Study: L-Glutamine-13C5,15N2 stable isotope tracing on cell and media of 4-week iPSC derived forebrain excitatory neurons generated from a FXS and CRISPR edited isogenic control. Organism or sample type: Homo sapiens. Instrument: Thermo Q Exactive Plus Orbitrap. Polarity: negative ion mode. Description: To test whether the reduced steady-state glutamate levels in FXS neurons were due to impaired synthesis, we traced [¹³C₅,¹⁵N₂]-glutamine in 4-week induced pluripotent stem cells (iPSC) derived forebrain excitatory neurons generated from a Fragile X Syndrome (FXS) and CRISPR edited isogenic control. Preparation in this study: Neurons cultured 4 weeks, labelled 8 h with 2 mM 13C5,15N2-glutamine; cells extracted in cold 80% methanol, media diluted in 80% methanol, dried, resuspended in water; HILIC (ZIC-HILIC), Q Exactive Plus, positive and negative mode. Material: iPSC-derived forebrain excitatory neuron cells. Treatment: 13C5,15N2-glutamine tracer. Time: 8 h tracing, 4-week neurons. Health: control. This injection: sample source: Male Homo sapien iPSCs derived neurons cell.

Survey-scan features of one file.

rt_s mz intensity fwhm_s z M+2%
204 94.003 2.7e5 30 - -
204 138.030 2.4e5 40 - -
204 166.061 2.2e5 67 - -
204 132.019 1.9e5 30 - -
204 98.035 1.7e5 67 - -
204 176.082 1.7e5 72 - -
204 139.075 1.6e5 10 - -
204 199.073 1.6e5 69 - -
204 158.035 1.5e5 91 - -
204 162.030 1.3e5 98 - -
204 94.040 1.3e5 30 - -
204 203.057 1.2e5 65 - -
204 115.014 1.2e5 29 - -
204 176.057 1.2e5 71 - -
204 197.083 1.1e5 75 - -
204 136.014 9.4e4 29 - -
204 73.016 8.3e4 56 - -
204 123.030 7.9e4 64 - -
204 164.057 7.9e4 12 - -
204 72.992 7.8e4 23 - -
204 119.035 7.3e4 17 - -
204 169.061 7.2e4 23 - -
204 71.012 7.2e4 20 - -
204 194.057 6.9e4 14 - -
204 182.056 6.7e4 7 - -
204 124.059 6.6e4 20 - -
204 329.093 6.3e4 16 1 -
204 199.098 6.2e4 25 - -
204 207.088 6.2e4 48 - -
204 150.055 6.0e4 20 - -
204 127.014 5.8e4 14 - -
204 113.060 5.7e4 7 - -
205 111.019 3.0e5 91 - -
205 120.019 2.1e5 71 - -
205 191.057 2.0e5 90 - -
205 117.020 1.9e5 13 - -
205 116.927 1.9e5 62 - -
205 140.034 1.3e5 19 - -
205 154.061 1.3e5 117 - -
205 153.030 1.3e5 77 - -
205 177.041 1.2e5 91 - -
205 143.036 1.2e5 20 - -
205 135.019 1.2e5 90 - -
205 79.029 1.0e5 82 - -
205 144.019 1.0e5 20 - -
205 305.078 9.5e4 19 - -
205 170.046 8.6e4 65 - -
205 174.041 6.5e4 20 - -
205 140.071 5.7e4 17 - -
206 292.061 1.1e5 17 - -
207 172.051 1.1e5 80 - -
207 99.008 9.7e4 26 - -
207 121.059 9.1e4 69 - -
207 156.066 7.8e4 39 - -
207 206.046 7.7e4 59 - -
207 215.068 7.0e4 10 - -
207 192.077 6.6e4 43 - -
207 176.093 6.3e4 19 - -
208 155.035 1.9e5 65 - -
208 200.057 1.7e5 88 - -
208 185.046 1.1e5 38 - -
208 131.043 8.5e4 58 - -
208 141.030 6.6e4 32 - -
208 223.028 5.8e4 82 - -
210 152.082 7.9e4 68 - -
210 138.019 5.9e4 67 - -
210 205.092 5.8e4 23 - -
211 137.035 4.1e5 116 - -
211 200.094 2.6e5 90 - -
211 117.055 1.2e5 32 - -
211 93.045 1.1e5 52 - -
211 97.003 1.0e5 74 - -
211 124.014 8.3e4 17 - -
211 228.932 8.2e4 51 - -
211 119.043 8.1e4 78 - -
211 160.070 7.5e4 30 - -
211 186.067 6.7e4 13 - -
211 139.062 6.2e4 30 - -
211 137.054 6.2e4 38 - -
211 168.041 6.0e4 6 - -
211 170.072 5.8e4 20 - -
211 121.003 5.7e4 6 - -
213 157.991 1.4e5 15 - -
214 144.066 1.0e5 61 - -
214 266.104 9.2e4 25 - -
214 114.001 7.6e4 15 - -
217 203.002 1.4e5 13 - -
217 198.954 6.6e4 55 - -
217 249.098 1.6e5 31 - -
218 80.010 8.5e4 116 - -
218 227.107 8.3e4 7 - -
218 164.115 6.6e4 80 - -
218 144.012 6.3e4 17 - -
220 133.991 8.4e4 17 - -
220 76.987 6.7e4 14 - -
221 120.995 9.1e4 33 - -
223 168.066 6.0e4 16 - -
224 110.024 3.1e5 19 - -
224 100.021 1.4e5 20 - -
224 152.001 8.7e4 13 - -
224 227.107 8.3e4 13 - -
224 180.033 6.1e4 12 - -
224 106.980 6.1e4 25 - -
224 168.049 6.0e4 54 - -
226 155.070 7.0e4 13 - -
226 128.017 6.3e4 19 - -
226 242.067 1.4e5 21 1 -
227 265.033 2.6e5 16 1 -
229 136.039 1.2e5 22 - -
229 255.089 9.5e4 29 - -
229 143.036 7.9e4 14 - -
230 123.030 6.0e4 9 - -
230 178.073 5.8e4 16 - -
230 235.022 5.7e4 16 - -
231 148.040 5.8e4 14 - -
233 181.017 1.0e5 13 - -
233 118.050 6.5e4 45 - -
234 136.990 3.4e5 16 - -
234 232.119 1.3e5 31 - -
234 227.108 7.0e4 6 - -
234 188.035 6.5e4 16 - -
236 179.034 1.3e5 16 - -
236 276.019 8.6e4 17 - -
237 162.959 1.6e5 55 - -
237 116.049 8.4e4 14 - -
237 107.049 8.2e4 17 - -
239 218.067 1.6e5 23 - -
239 138.019 6.0e4 25 - -
240 107.037 9.4e4 6 - -
240 156.066 7.0e4 35 - -
240 122.966 6.2e4 51 - -
242 154.946 1.5e5 52 - -
242 227.108 7.4e4 3 1 -
243 258.921 6.5e4 61 - -
245 355.074 6.2e4 20 1 -
246 117.020 2.1e5 12 - -
246 100.998 9.3e4 4 - -
246 84.019 7.4e4 9 - -
246 71.013 6.8e4 43 - -
246 141.030 6.6e4 32 - -
246 158.126 6.4e4 33 - -
246 181.051 6.2e4 9 - -
246 119.035 5.7e4 12 - -
247 172.957 3.8e5 52 - -
247 289.102 3.6e5 26 1 3
247 194.905 1.1e5 61 - -
247 157.076 6.3e4 19 - -
247 232.925 6.3e4 22 - -
247 218.563 6.3e4 6 - -
247 151.070 5.9e4 25 - -
247 452.151 5.9e4 22 - -
247 139.975 5.7e4 17 - -
248 333.092 6.1e4 27 - -
249 277.018 3.8e5 10 1 -
250 162.078 2.0e5 40 - -
250 190.062 1.1e5 20 - -
250 217.073 1.0e5 16 - -
250 264.101 9.2e4 11 - -
250 266.116 8.3e4 12 - -
250 240.089 8.3e4 19 - -
250 92.013 7.1e4 17 - -
250 282.111 6.7e4 15 - -
250 168.077 6.4e4 20 - -
250 181.072 6.2e4 38 - -
252 188.094 1.5e5 17 - -
252 158.054 9.3e4 22 - -
252 123.067 7.4e4 19 - -
252 263.079 7.2e4 25 - -
252 106.043 6.2e4 6 - -
252 82.945 5.6e4 10 - -
253 203.093 2.0e5 45 - -
253 155.036 1.9e5 37 - -
253 182.047 1.4e5 32 - -
253 408.124 1.4e5 23 - -
253 267.048 1.3e5 14 - -
253 143.036 1.3e5 23 - -
253 97.003 9.5e4 22 - -
253 192.077 8.1e4 10 - -
253 123.030 7.9e4 17 - -
253 131.060 7.5e4 10 - -
253 214.109 7.3e4 75 - -
253 227.069 6.8e4 9 - -
253 164.065 6.6e4 26 - -
253 139.014 6.0e4 6 - -
255 158.046 3.2e5 19 - -
255 225.089 3.1e5 10 - -
255 89.013 2.4e5 42 - -
255 164.082 2.4e5 43 - -
255 237.089 2.1e5 15 - -
255 211.073 2.0e5 17 - -
255 159.030 1.9e5 43 - -
255 147.030 1.9e5 23 - -
255 239.105 1.8e5 11 - -
255 142.040 1.8e5 43 - -
255 224.094 1.7e5 7 - -
255 226.073 1.6e5 17 - -
255 199.062 1.6e5 25 - -
255 243.100 1.5e5 16 - -
255 229.084 1.3e5 12 - -
255 147.055 1.3e5 20 - -
